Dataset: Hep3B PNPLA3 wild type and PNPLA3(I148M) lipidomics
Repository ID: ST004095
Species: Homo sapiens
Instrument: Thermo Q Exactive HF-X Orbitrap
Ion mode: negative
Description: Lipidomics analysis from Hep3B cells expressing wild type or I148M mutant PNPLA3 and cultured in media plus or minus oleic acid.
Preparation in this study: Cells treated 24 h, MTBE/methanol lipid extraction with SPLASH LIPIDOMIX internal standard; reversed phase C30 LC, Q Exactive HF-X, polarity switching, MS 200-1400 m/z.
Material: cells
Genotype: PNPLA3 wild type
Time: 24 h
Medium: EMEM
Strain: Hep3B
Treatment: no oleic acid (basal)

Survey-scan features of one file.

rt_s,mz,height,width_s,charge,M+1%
1225,469.9130,4.8e4,20,-,-
1225,443.0618,4.8e4,19,-,-
1225,471.4040,4.6e4,51,-,-
1225,526.8548,4.3e4,14,-,-
1225,688.9573,3.8e4,27,-,-
1225,646.8570,3.7e4,8,-,-
1226,333.9379,9.1e4,16,-,-
1226,522.9143,7.7e4,21,-,-
1226,369.9647,5.4e4,21,-,-
1226,488.8931,5.2e4,21,-,-
1226,674.9342,4.5e4,17,-,-
1226,504.8649,4.4e4,20,-,-
1226,390.8806,4.4e4,20,-,-
1226,650.8682,4.1e4,17,-,-
1226,458.8674,3.9e4,18,-,-
1227,248.8891,1.9e5,4,-,-
1227,248.9361,8.4e4,26,-,-
1227,636.6383,7.7e4,27,-,-
1227,462.8796,5.9e4,8,-,-
1227,444.8909,5.1e4,18,-,-
1227,457.0776,4.5e4,18,-,-
1227,436.8767,4.4e4,21,-,-
1227,239.1287,4.1e4,60,-,-
1228,446.9056,1.9e5,24,-,-
1228,430.9282,6.7e4,17,-,-
1228,248.9927,6.3e4,10,-,-
1228,457.3883,6.2e4,26,-,-
1228,272.0193,6.1e4,23,-,-
1228,464.9546,5.2e4,22,-,-
1228,285.0316,5.0e4,20,-,-
1228,394.8918,4.4e4,8,-,-
1228,330.0360,4.1e4,18,-,-
1228,334.9971,1.9e5,27,-,-
1228,402.9845,1.7e5,23,-,-
1228,400.9091,1.7e5,24,-,-
1228,214.3762,9.4e4,23,-,-
1228,582.8804,8.8e4,21,-,-
1228,248.9317,7.9e4,13,-,-
1228,376.9035,5.6e4,20,-,-
1228,322.8929,4.5e4,12,-,-
1228,473.2823,4.5e4,24,-,-
1228,498.9165,4.4e4,21,-,-
1228,460.9433,4.3e4,17,-,-
1228,420.9052,3.8e4,27,-,-
1228,418.9588,3.7e4,14,-,-
1229,504.9363,3.1e5,21,1,12
1229,248.9481,2.8e5,28,-,-
1229,249.0329,2.3e5,12,-,-
1229,306.9189,2.1e5,23,-,-
1229,536.8838,1.9e5,21,-,-
1229,274.9765,1.8e5,21,-,-
1229,468.8964,1.2e5,21,-,-
1229,250.1082,9.8e4,8,-,-
1229,500.4385,9.1e4,26,-,-
1229,569.5144,7.0e4,16,-,-
1229,296.8923,6.6e4,19,-,-
1229,241.9959,5.7e4,12,-,-
1229,640.5952,5.5e4,18,-,-
1229,273.9804,5.4e4,16,-,-
1229,315.2539,5.2e4,39,-,-
1229,645.1506,5.0e4,44,-,-
1229,554.9331,4.0e4,17,-,-
1229,309.1709,3.8e4,14,-,-
1230,374.9065,1.7e5,21,-,-
1230,248.8845,1.5e5,5,-,-
1230,442.8937,1.2e5,21,-,-
1230,248.9405,1.1e5,35,-,-
1230,635.6348,1.1e5,105,-,-
1230,650.6540,7.1e4,22,-,-
1230,367.9606,7.1e4,16,-,-
1230,612.5639,6.7e4,26,-,-
1230,556.8803,6.1e4,20,-,-
1230,265.9505,5.1e4,16,-,-
1230,396.9674,5.0e4,12,-,-
1230,229.1441,4.1e4,29,-,-
1231,436.9492,9.3e4,24,-,-
1231,392.9560,5.4e4,16,-,-
1231,794.6315,4.0e4,15,-,-
1232,736.5849,8.3e4,11,-,-
1232,597.5461,4.2e4,24,-,-
1232,352.9878,3.9e4,17,-,-
1233,813.5978,2.1e5,19,1,49
1233,656.8852,1.8e5,20,-,-
1233,762.6012,9.9e4,20,1,50
1233,510.8813,9.4e4,20,-,-
1233,410.9514,6.5e4,21,-,-
1233,859.5873,6.0e4,7,1,59
1233,572.9246,6.0e4,14,-,-
1233,719.5864,5.4e4,20,-,-
1233,280.8984,5.1e4,18,-,-
1233,227.0922,5.1e4,28,-,-
1233,624.8678,5.0e4,21,-,-
1233,514.4543,4.1e4,21,-,-
1234,248.8919,1.3e5,7,-,-
1234,538.9593,1.2e5,21,-,-
1234,639.5928,1.1e5,24,-,-
1234,606.9474,6.8e4,20,-,-
1234,715.6133,5.9e4,19,1,57
1235,588.8975,1.9e5,21,-,-
1235,735.5812,1.6e5,21,-,-
1235,797.6021,9.8e4,9,1,66
1235,793.6293,8.2e4,10,-,-
1235,667.6232,7.9e4,24,-,-
1235,609.5580,7.6e4,23,1,52
1235,724.8726,4.7e4,9,-,-
1236,649.6503,1.2e5,115,-,-
1236,930.8499,9.2e4,9,1,59
1236,956.8652,8.9e4,5,1,51
1236,578.8686,7.2e4,19,-,-
1236,604.8716,6.5e4,20,-,-
1237,514.8928,1.4e5,22,-,-
1237,932.8626,9.6e4,4,1,28
1237,958.8787,7.5e4,5,1,83
1237,401.9254,6.8e4,21,-,-
1237,646.8560,4.4e4,7,-,-
1237,539.5048,3.7e4,13,-,-
1238,532.9423,5.0e4,21,-,-
1238,621.6191,1.5e5,118,-,-
1238,249.0286,1.3e5,5,-,-
1238,248.9756,1.2e5,7,-,-
1238,240.9284,4.9e4,18,-,-
1239,359.0706,9.3e4,5,-,-
1239,357.0111,6.1e4,5,-,-
1239,266.9323,5.9e4,9,-,-
1239,288.9364,4.5e4,18,-,-
1240,227.9666,3.8e4,8,-,-
1240,904.8307,3.8e4,4,1,77
1240,679.6611,3.7e4,20,-,-
1241,929.7812,2.5e5,5,1,58
1241,404.9291,9.7e4,13,-,-
1241,893.7380,6.3e4,4,1,65
1241,927.7648,5.7e4,4,-,-
1241,953.7811,5.0e4,7,-,-
1242,207.0883,5.7e4,26,-,-
1242,299.0262,4.3e4,10,-,-
1243,336.9415,9.8e4,10,1,21
1243,257.0518,4.4e4,8,-,-
1244,225.0072,1.0e5,9,-,-
1244,242.1760,6.5e4,23,-,-
1244,215.0046,6.2e4,11,-,-
1244,217.0002,5.5e4,7,-,-
1245,294.1791,6.0e4,40,-,-
1245,867.7216,4.9e4,5,-,-
1245,268.9543,4.5e4,16,-,-
1245,243.9466,4.0e4,13,-,-
1247,429.1503,7.0e4,13,-,-
1247,285.9086,4.1e4,12,-,-
1248,330.9933,6.2e4,5,-,-
1248,357.0112,6.0e4,15,-,-
1248,372.9016,4.4e4,12,-,-
1248,371.9009,4.3e4,19,-,-
1249,378.9183,3.2e5,15,-,-
1249,249.0325,2.4e5,14,-,-
1249,250.1083,1.2e5,9,-,-
1249,247.8199,1.0e5,9,-,-
1249,214.3760,9.6e4,5,-,-
1249,248.9887,7.3e4,15,-,-
1249,265.9376,4.1e4,4,-,-
1249,316.9584,3.7e4,9,-,-
1249,223.0282,3.7e4,25,-,-
1250,400.9091,1.7e5,15,-,-
1250,248.8847,1.6e5,7,-,-
1250,430.0690,8.6e4,26,-,-
1250,265.9506,5.3e4,12,-,-
1250,300.9019,4.0e4,13,-,-
1251,306.9190,2.1e5,15,-,-
1251,446.9056,1.8e5,15,-,-
1251,488.8930,5.4e4,14,-,-
1251,530.8671,4.1e4,12,-,-
1251,532.9424,3.9e4,14,-,-
1252,514.8930,1.4e5,14,-,-
1252,333.9379,8.3e4,22,-,-
1252,241.9959,4.3e4,21,-,-
1253,528.4699,1.5e5,25,-,-
1253,498.9163,5.0e4,14,-,-
1253,664.6697,4.6e4,18,-,-
1253,610.5616,4.4e4,15,-,-
1253,640.9112,4.4e4,18,-,-
1253,472.9170,4.4e4,27,-,-
1254,521.9130,3.1e5,21,-,-
1254,538.9594,1.0e5,21,-,-
1254,308.9160,7.4e4,14,-,-
1254,606.9472,6.7e4,20,-,-
1254,650.8682,4.6e4,18,-,-
1254,364.8789,4.2e4,13,-,-
1254,512.8786,3.8e4,17,-,-
1254,583.5303,2.1e5,24,-,-
1254,436.9493,1.0e5,22,-,-
1254,715.6132,6.5e4,19,-,-
1254,367.9606,6.5e4,20,-,-
1254,504.8648,4.9e4,17,-,-
1254,418.9585,3.8e4,12,-,-
1255,578.8688,6.7e4,17,-,-
1255,932.8651,5.5e4,5,1,77
1255,692.8554,3.9e4,13,-,-
1255,426.9214,3.9e4,15,-,-
1255,458.0727,3.8e4,14,-,-
1256,611.5617,1.6e5,27,-,-
1256,468.8964,1.2e5,15,-,-
1256,500.4385,9.6e4,56,-,-
